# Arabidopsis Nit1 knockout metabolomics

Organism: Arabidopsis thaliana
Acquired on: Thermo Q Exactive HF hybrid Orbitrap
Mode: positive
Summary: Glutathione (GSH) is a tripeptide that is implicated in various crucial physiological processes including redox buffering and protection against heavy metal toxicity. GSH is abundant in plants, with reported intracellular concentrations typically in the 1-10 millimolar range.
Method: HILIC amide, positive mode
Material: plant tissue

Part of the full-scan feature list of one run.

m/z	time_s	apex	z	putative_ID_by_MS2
100.0758	559	7.5e6	-
360.1504	561	2.5e7	1
170.0925	561	2.0e7	1	C7H12N3O2+
365.1058	562	7.3e6	1
234.1815	564	1.2e7	1	C10H24N3O3+
100.0758	564	7.6e6	-
358.1854	564	2.0e7	1
146.1653	564	5.9e6	-
175.1191	564	2.2e8	1
367.1397	567	6.2e6	1	C10H29N2O8P2+
147.1129	569	5.6e7	1
130.0864	569	1.5e7	1	C6H12NO2+
355.1551	570	6.5e6	1
411.2719	570	5.5e6	1
133.0973	572	1.4e7	1	C5H13N2O2+
116.0707	572	1.0e7	1	C5H10NO2+
435.1371	577	9.1e6	1
399.1449	579	5.5e7	1	S-adenosyl-L-methionine, C15H22N6O5S [M+H]+
100.0758	579	7.5e6	-
421.1213	581	1.5e7	1
298.1877	586	5.5e6	1
502.1164	587	4.9e6	1	C16H28N3O11S2+
146.1653	589	4.3e7	1	spermidine, C7H19N3 [M+H]+
123.0404	589	5.9e6	-
110.0088	590	1.5e8	1
128.0193	590	9.3e7	1
82.5372	590	3.1e7	1
111.0096	590	2.1e7	1
223.9892	590	2.0e7	1
265.0159	590	8.3e7	-
241.9998	590	4.1e7	1
152.0358	590	3.0e7	1
267.0132	590	2.2e7	1
355.9803	590	1.2e7	-
337.9696	590	8.9e6	-
423.9551	590	8.3e6	-
378.9963	590	6.1e6	-
335.0740	590	6.0e6	1	C9H20O11P+
356.9814	590	5.5e6	-
425.9528	590	5.3e6	1
91.5425	590	4.9e6	-
357.9774	590	4.8e6	1
94.0452	591	2.2e7	1
83.5360	591	5.1e6	-
151.0354	592	2.9e8	1
266.0170	592	2.4e7	-
169.0459	592	2.0e7	-
123.0404	592	1.0e7	1
424.9563	592	5.1e6	-
110.0088	592	1.4e8	-
129.0202	592	1.1e7	1
192.0619	593	7.1e6	1
82.5372	594	1.9e7	1
160.1809	596	2.3e7	1	C8H22N3+
146.1652	598	9.4e8	1	spermidine, C7H19N3 [M+H]+
72.0808	598	9.4e6	1
214.1401	598	4.7e6	1
129.1387	599	6.5e7	1	C7H17N2+
112.1121	599	2.2e7	1
147.1627	599	9.8e6	1
112.0063	599	5.5e6	-
304.1506	601	6.2e6	1
100.0758	602	7.9e6	-
100.0758	606	7.6e6	-
146.0637	607	7.8e6	-	C6H12NOS+
84.9597	607	1.3e7	-
129.1387	608	4.6e7	1	C7H17N2+
112.1121	608	1.7e7	1	C7H14N+
99.5312	608	9.3e6	-
146.1652	608	7.1e8	1	C7H20N3+
72.0809	608	7.5e6	1
147.1626	608	7.0e6	1
88.0232	608	5.8e6	-
79.0179	609	1.4e7	-
102.0339	609	7.6e6	-
125.9863	609	2.9e8	1
255.9443	609	9.9e7	1
296.9710	609	2.7e7	-
111.0392	609	7.0e6	-
515.8603	609	5.7e6	1
143.9970	610	5.0e7	-
385.9023	610	3.0e7	1
362.8863	610	1.9e7	1
474.8337	610	1.5e7	1
403.9129	610	1.0e7	-
329.9285	610	8.1e6	1
250.9389	610	6.4e6	1
492.8443	610	5.8e6	-
84.9598	610	1.2e8	1
273.9549	610	4.1e7	1
394.9076	610	5.0e6	-
90.5259	610	2.4e7	-
99.5312	610	2.1e7	-
129.9791	610	6.2e6	-
102.9703	610	5.3e6	-
383.3995	610	4.9e6	1
214.9177	611	8.3e7	1
232.9284	611	4.2e7	1
344.8758	611	2.2e7	-
88.0232	611	7.8e6	-
